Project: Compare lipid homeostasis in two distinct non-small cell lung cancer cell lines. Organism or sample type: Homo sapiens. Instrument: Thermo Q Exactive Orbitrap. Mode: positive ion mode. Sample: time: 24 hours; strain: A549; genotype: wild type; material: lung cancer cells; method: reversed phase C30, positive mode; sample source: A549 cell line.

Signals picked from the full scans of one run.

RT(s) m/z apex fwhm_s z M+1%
1025 747.5656 1.8e6 18 1 36
1025 744.5539 1.7e6 16 1 52
1026 730.5393 3.9e6 8 1 47
1026 641.3029 2.6e6 6 1 30
1027 760.5669 1.3e6 14 - -
1029 725.5573 3.4e6 11 1 57
1029 816.6020 1.6e6 13 - -
1029 821.6205 1.5e6 12 1 45
1030 806.5693 1.0e7 9 1 52
1030 809.5797 5.9e6 12 - -
1030 817.6061 2.6e6 12 1 63
1030 814.5951 1.5e6 10 - -
1031 707.6086 4.4e6 15 1 44
1031 723.5778 3.1e6 5 1 49
1032 744.6971 2.0e7 17 1 54
1032 815.5999 1.7e6 12 - -
1032 685.6241 5.1e8 12 1 49
1032 730.6820 3.9e8 15 1 52
1032 703.5748 1.2e8 8 1 47
1032 667.6126 2.9e7 15 1 47
1032 716.6663 2.5e7 14 1 48
1032 711.6015 1.4e7 8 1 48
1032 709.5945 1.0e7 8 1 54
1032 715.6151 9.3e6 8 1 40
1032 707.5862 4.8e6 7 1 53
1032 719.6286 3.2e6 9 1 46
1032 879.6525 3.1e6 15 1 60
1032 810.5834 2.7e6 14 - -
1032 1370.2420 1.4e6 7 1 83
1032 386.3416 1.3e6 12 - -
1033 835.5954 4.6e6 11 1 49
1033 742.6817 4.6e6 11 1 58
1033 723.6410 2.1e6 8 - -
1033 795.7088 1.9e6 13 1 51
1033 725.6498 1.4e6 7 - -
1034 832.5852 4.8e6 10 1 52
1035 665.6557 2.2e8 13 1 45
1035 710.7132 8.9e6 12 1 49
1035 647.6432 2.8e6 13 1 52
1035 384.3258 2.1e6 17 1 30
1036 706.5379 2.2e7 9 1 44
1036 719.5816 1.1e7 10 1 57
1036 715.5683 1.1e7 9 - -
1036 716.5720 1.1e7 9 - -
1036 714.5650 1.0e7 9 - -
1036 718.5785 8.6e6 10 - -
1036 710.5514 8.5e6 9 1 52
1036 723.5969 6.3e6 8 1 62
1036 727.6084 4.7e6 10 1 50
1036 729.6164 3.7e6 9 - -
1037 709.5481 1.1e7 9 - -
1037 717.5751 1.1e7 9 - -
1037 713.5614 6.1e6 10 - -
1041 764.5223 1.8e6 7 1 68
1041 775.5594 1.5e6 6 1 42
1041 743.5902 2.2e7 19 1 73
1041 741.5835 1.9e7 20 - -
1041 739.5767 1.2e7 20 - -
1041 767.5329 2.8e6 7 1 49
1043 735.5634 4.9e7 18 - -
1043 737.5699 1.3e7 18 - -
1043 747.6041 1.3e7 19 - -
1045 793.5502 2.8e6 8 1 42
1045 790.5405 1.8e6 8 1 69
1046 736.5667 2.5e7 18 - -
1046 791.5994 9.7e6 8 1 79
1046 797.6190 7.0e6 8 1 44
1046 729.5900 3.4e6 8 - -
1046 782.5692 4.7e7 8 1 49
1046 793.6058 1.2e7 8 1 67
1046 790.5959 6.4e6 8 - -
1047 785.5791 2.6e7 8 1 52
1048 722.5121 6.7e6 8 1 55
1048 799.6262 3.0e6 8 1 30
1048 725.5228 2.7e6 8 1 43
1050 817.6163 1.4e6 11 - -
1051 808.5848 3.1e7 9 1 55
1051 811.5948 2.4e7 9 1 48
1051 734.5600 1.5e7 20 - -
1051 819.6213 1.9e6 10 1 77
1051 748.5271 1.6e6 8 1 62
1051 749.6100 7.6e6 19 1 54
1052 522.5969 2.2e6 7 1 43
1053 732.5538 9.2e7 19 1 44
1053 742.5870 1.7e7 20 - -
1053 740.5801 1.6e7 20 - -
1053 738.5735 1.1e7 20 - -
1053 746.6016 1.1e7 20 - -
1053 748.6069 6.1e6 19 - -
1053 753.6236 4.3e6 19 1 62
1053 757.6366 2.5e6 18 - -
1054 774.7065 2.1e6 32 - -
1054 999.8697 1.4e6 9 1 74
1056 740.5241 6.5e6 8 1 44
1056 743.5350 4.2e6 8 1 49
1057 758.5692 5.3e7 25 1 49
1057 761.5791 4.4e7 26 1 48
1057 769.6057 1.0e7 18 1 73
1057 767.5992 8.6e6 18 - -
1057 768.6027 7.8e6 17 - -
1057 766.5956 6.9e6 17 - -
1057 773.6192 6.4e6 19 1 42
1057 765.5926 5.9e6 19 - -
1058 705.5904 5.4e7 11 1 44
1058 628.5381 4.9e6 8 - -
1058 713.6170 4.4e6 11 1 54
1058 890.5747 2.6e6 8 - -
1058 717.6312 2.5e6 8 1 43
1058 721.6446 2.2e6 8 1 43
1058 719.6390 1.9e6 11 - -
1058 712.6138 1.9e6 12 - -
1058 640.5783 1.7e6 8 - -
1058 892.5817 1.4e6 8 - -
1058 710.6066 1.4e6 9 - -
1059 904.5902 2.6e6 8 - -
1061 627.5348 1.1e7 8 - -
1061 887.5648 2.8e6 8 1 62
1061 907.6010 2.5e6 8 1 57
1061 638.5720 1.7e6 7 - -
1061 766.5385 2.0e7 8 1 42
1061 769.5488 1.2e7 8 1 42
1061 630.5447 1.1e7 8 1 43
1061 703.5768 6.8e6 5 1 38
1061 629.5412 4.2e6 7 - -
1061 711.6103 3.9e6 10 - -
1061 632.5513 3.7e6 8 1 50
1061 513.5371 2.4e6 6 1 25
1061 709.6031 2.1e6 12 - -
1061 708.6018 2.0e6 13 - -
1061 531.5476 1.7e6 6 1 38
1061 891.5783 1.6e6 8 - -
1061 637.5683 1.6e6 8 - -
1061 580.5291 1.6e6 6 1 57
1061 636.5647 1.5e6 7 - -
1061 639.5764 1.4e6 9 - -
1061 905.5938 1.4e6 8 1 67
1062 699.6401 5.6e6 10 1 50
1064 790.5741 3.3e6 7 1 45
1065 784.5849 3.1e7 14 - -
1065 787.5949 2.8e7 12 1 47
1065 665.5973 2.5e6 26 1 44
1065 845.6376 2.4e6 7 1 67
1065 690.5066 2.1e6 7 1 42
1065 732.6611 2.0e6 32 - -
1065 799.5949 1.9e6 7 1 52
1065 679.6714 1.5e6 10 1 57
1065 464.3734 1.4e6 15 1 30
1066 837.6106 7.4e6 9 1 53
1066 716.5228 7.1e6 7 1 46
1066 717.5891 6.8e6 7 1 55
1066 834.6008 5.6e6 10 1 64
1066 369.3514 4.3e6 5 1 28
1066 719.5329 3.9e6 6 - -
1066 847.6442 2.9e6 7 1 58
1066 843.6308 2.1e6 7 1 75
1066 796.5843 1.8e6 7 1 51
1066 851.6575 1.7e6 7 1 55
1066 820.6255 1.3e6 9 - -
1066 742.5381 5.4e6 7 - -
1066 745.5482 4.6e6 7 - -
1066 981.8592 2.9e6 14 1 71
1066 761.6936 1.7e6 31 - -
1067 720.5544 1.1e7 7 1 45
1067 723.5640 6.1e6 7 1 50
1067 733.5960 2.7e6 7 1 50
1067 731.5940 2.5e6 7 - -
1067 730.5909 2.5e6 6 - -
1067 732.5919 2.1e6 7 - -
1067 821.6289 1.9e6 10 1 51
1067 726.5749 1.7e6 7 - -
1067 727.5778 1.5e6 7 - -
1068 729.5871 3.0e6 7 - -
1068 728.5827 2.3e6 7 - -
1068 863.6269 1.9e6 6 1 64
1068 819.6229 1.9e6 10 - -
1068 818.6187 1.4e6 7 - -
1068 860.6166 1.4e6 7 1 58
1069 690.5430 3.9e6 6 1 38
1069 797.6280 3.0e6 14 1 50
1069 794.6191 2.4e6 15 - -
1069 796.6248 2.1e6 17 - -
1069 815.5528 1.6e6 11 1 39
1070 748.5274 2.8e7 7 1 45
1070 751.5370 1.4e7 7 1 44
1070 750.5825 6.4e6 14 1 44
1070 812.5442 3.1e6 8 1 47
1070 757.5582 2.9e6 7 - -
1070 762.5302 2.7e6 18 1 49
1070 755.5509 1.7e6 5 1 64
1070 777.5538 2.7e6 8 1 62
1071 680.4802 6.4e7 7 1 50
1071 1342.9279 3.5e7 5 1 95
1071 722.5267 3.1e7 8 1 44
1071 1370.9591 3.0e7 6 1 90
1071 706.4961 2.0e7 7 1 61
1071 736.5418 1.7e7 8 1 50
1071 774.5420 8.2e6 8 1 46
1071 1325.9012 7.3e6 6 1 107
1071 607.3913 5.1e6 7 1 59
1071 773.5375 4.8e6 10 - -
1071 857.4816 4.1e6 10 1 53
1071 1356.9440 2.9e6 6 1 97
1071 233.0361 1.4e6 7 - -
1072 708.5114 5.8e8 7 1 48
1072 663.4539 5.4e8 7 1 45
1072 327.0778 4.2e7 7 1 19
1072 694.4960 4.1e7 7 1 48
1072 720.5112 1.5e7 7 1 57
1072 383.1403 6.4e6 7 1 28
1072 251.0466 4.4e6 7 1 13
1072 723.5992 2.5e6 7 1 61
1072 734.5280 2.1e6 7 1 46
1072 439.2030 2.1e6 7 1 39
1074 685.4360 2.3e6 10 1 56
1074 753.5909 1.5e6 16 - -
1075 749.5793 1.4e7 14 - -
1075 757.6059 3.5e6 13 1 64
1075 761.6188 1.9e6 13 1 43
1075 746.5700 2.0e7 14 1 49
1075 810.6001 6.2e6 27 - -
1075 755.5991 2.6e6 15 - -
1075 756.6021 2.4e6 12 - -
1075 754.5938 2.0e6 13 - -
1076 772.5849 8.6e6 14 1 44
1076 752.5876 1.8e6 15 - -
1076 788.5442 1.3e6 28 1 48
1077 766.5740 1.0e7 9 1 45
1077 775.5950 9.8e6 14 1 47
1077 733.6635 1.4e6 13 - -
1079 796.5846 1.7e6 8 1 52
1079 799.5953 1.3e6 9 1 49
1080 792.5874 3.8e6 11 1 47
1080 770.5554 1.3e6 8 - -
1081 746.6766 4.8e7 16 1 52
1081 766.5381 6.2e6 7 1 50
1081 703.6544 3.2e6 22 1 27
1081 760.6918 2.6e6 14 - -
1081 692.5587 2.2e6 10 - -
1081 732.6603 1.9e6 23 - -
1081 771.5596 1.5e6 9 - -
1081 728.6661 2.9e6 16 1 41
1081 406.2796 2.5e6 20 - -
1081 774.7068 1.6e6 14 1 59
1081 733.6919 1.4e6 16 - -
1083 761.6943 1.4e6 15 - -
1084 674.5118 2.5e6 8 1 44
1085 724.5277 8.0e7 7 1 47
1085 727.5375 3.3e7 7 1 39
1085 735.5643 8.0e6 7 1 48
1085 733.5571 7.0e6 6 - -
1085 813.6102 6.4e6 22 1 56
1085 716.5586 4.8e6 14 1 50
1085 731.5510 3.4e6 7 - -
1085 745.7008 2.7e6 20 - -
1085 823.6435 1.9e6 8 1 51
1086 739.5772 4.3e6 7 1 46
1086 821.6386 1.7e6 8 1 69
1086 750.5431 2.2e7 8 1 50
1086 753.5530 1.1e7 8 1 42
1086 742.5735 2.5e6 9 - -
1086 744.5902 1.7e6 10 - -
1088 771.5991 4.8e6 8 - -
1088 797.6175 2.7e6 10 - -
1088 695.6434 1.9e6 8 1 54
1088 841.6327 1.7e6 30 1 46
1089 713.6554 3.3e7 9 1 51
1089 758.7130 2.8e7 8 1 58
1089 768.5890 7.5e6 9 1 44
1089 794.6051 5.5e6 11 1 58
1089 772.7283 1.6e6 8 1 51
1090 684.2031 2.5e6 6 1 70
1091 1028.9329 1.1e8 8 1 71
1091 693.6866 1.2e7 8 1 47
1091 384.3257 2.0e6 19 - -
1091 983.8751 3.1e8 8 1 69
1091 1005.8567 7.5e6 5 1 71
1091 1014.9174 6.1e6 8 1 70
1091 1021.8307 2.9e6 5 1 61
1091 839.6250 2.5e6 30 1 64
1092 1042.9490 5.7e6 8 1 78
1092 1027.9142 2.0e6 8 - -
1093 963.9067 6.4e7 7 1 66
1093 834.6006 7.4e6 7 1 53
1093 837.6131 3.4e6 8 1 66
1093 669.3340 3.0e6 5 1 31
1093 1008.9645 2.8e6 8 1 73
1093 965.8652 1.5e6 8 1 72
1093 1056.9639 1.3e6 8 - -
1094 718.5742 6.4e6 18 1 39
1094 721.5847 1.8e6 17 - -
1095 700.5276 3.5e6 8 1 47
1096 629.5500 2.3e6 9 1 42
1096 632.5598 1.5e6 6 1 42
1096 743.6001 1.2e7 7 - -
1097 734.5694 2.5e7 7 1 49
1097 737.5795 1.9e7 7 1 51
1097 747.6135 1.7e7 7 1 55
1097 745.6070 1.6e7 7 - -
1097 744.6037 1.3e7 7 - -
1097 746.6101 1.3e7 7 - -
1097 742.5971 1.0e7 7 - -
1097 731.6060 1.0e7 7 1 46
1097 751.6267 8.4e6 8 1 69
1097 740.5897 7.1e6 7 - -
1097 754.6369 5.5e6 7 - -
1098 755.6400 7.8e6 7 1 61
1098 741.5929 7.4e6 7 - -
1098 759.6535 4.3e6 7 - -
1098 1507.1893 1.7e6 5 1 86
1098 789.6810 1.4e6 4 - -
1099 775.6346 5.4e7 10 1 48
1099 1523.1718 5.9e6 8 1 84
1099 785.5764 1.4e6 9 - -
1100 724.5273 7.2e6 3 1 49
1100 1520.1611 4.0e6 9 1 109
1100 792.5548 3.7e6 6 1 51
1100 727.5391 3.3e6 4 - -
1100 795.5650 2.9e6 6 1 44
1100 782.5667 1.8e6 10 - -
1100 783.5701 1.5e6 5 - -
1101 760.5854 4.4e8 9 1 46
1101 763.5949 2.5e8 10 1 49
1101 771.6214 9.2e7 10 1 73
1101 769.6149 7.5e7 10 - -
1101 770.6181 7.3e7 10 - -
1101 768.6117 6.0e7 9 - -
1101 766.6047 5.1e7 10 - -
1101 767.6080 4.8e7 10 - -
1101 779.6483 1.2e7 10 1 55
1101 783.6616 7.2e6 9 1 47
1101 787.6746 3.0e6 9 1 42
1101 804.6610 1.5e6 12 - -
1102 1522.1671 2.7e6 8 - -
1103 1549.1857 4.1e6 10 1 83
1103 1546.1709 2.2e6 8 1 112
1103 1555.2088 1.7e6 7 1 104
1104 786.6003 1.1e8 11 1 49
1104 789.6101 1.0e8 11 1 47
1104 550.6284 1.1e7 6 1 43
1104 797.6382 6.6e6 19 1 79
1104 796.6345 5.1e6 11 - -
1104 795.6320 5.0e6 18 - -
1104 805.6649 1.4e6 19 - -
1105 799.6441 7.4e6 20 1 60
1105 803.6570 3.2e6 12 - -
1107 730.5797 2.1e6 10 - -
1107 718.5383 1.8e7 8 1 46
1107 721.5482 8.7e6 8 1 40
1107 750.5431 4.9e6 7 1 52
1107 753.5538 3.1e6 7 1 42
1107 821.6380 2.7e6 11 - -
1107 729.5785 2.4e6 8 - -
1107 820.6349 2.1e6 11 - -
1107 728.5750 1.8e6 8 - -
1107 733.5887 1.8e6 10 - -
1107 725.5613 1.4e6 8 - -
1108 810.6004 3.3e7 10 1 51
1108 813.6112 1.6e7 10 1 45
1108 726.5402 3.9e6 7 1 45
1108 823.6443 3.3e6 10 1 57
1108 731.5812 2.8e6 8 - -
1108 822.6408 2.6e6 8 - -
1108 819.6335 2.0e6 13 - -
1108 818.6337 1.8e6 19 - -
1108 727.5702 1.7e6 8 - -
1108 827.6588 1.6e6 11 1 39
1109 747.5642 2.3e7 7 1 41
1111 744.5541 2.5e7 7 1 48
1111 812.6113 9.6e6 15 - -
1112 815.6222 7.9e6 17 1 52
1112 836.6161 4.3e6 13 - -
1112 732.5873 1.5e6 15 - -
1112 778.5857 2.4e6 7 - -
1113 771.5643 2.2e7 7 1 42
1113 780.5938 2.6e6 7 - -
1113 777.5832 2.1e6 7 - -
1113 741.5540 1.8e6 7 1 35
1113 1536.0961 1.6e6 5 1 82
1114 768.5540 8.9e7 7 1 48
1114 779.5906 2.9e6 7 - -
1114 781.5975 2.8e6 7 1 75
1114 738.5437 2.5e6 7 1 43
1114 776.5803 2.2e6 7 - -
1114 627.5348 1.5e6 7 1 55
1116 817.6315 3.8e6 15 - -
1116 709.5151 1.6e6 53 1 32
1116 795.5765 1.4e6 14 - -
1119 537.5354 2.7e6 7 1 37
1119 560.4707 2.0e6 7 1 34
1121 790.5593 6.0e6 21 1 50
1121 670.6346 5.5e6 9 1 39
1121 733.6218 2.9e6 9 1 48
1121 625.5751 2.6e6 8 1 37
1121 793.5694 2.5e6 20 - -
1122 755.5674 2.6e6 8 1 36
1123 752.5584 3.3e6 9 1 49
1124 1011.9066 4.8e6 12 1 68
1124 726.5433 4.8e6 8 1 45
1124 1056.9648 3.1e6 11 1 76
1125 729.5534 1.8e6 7 - -
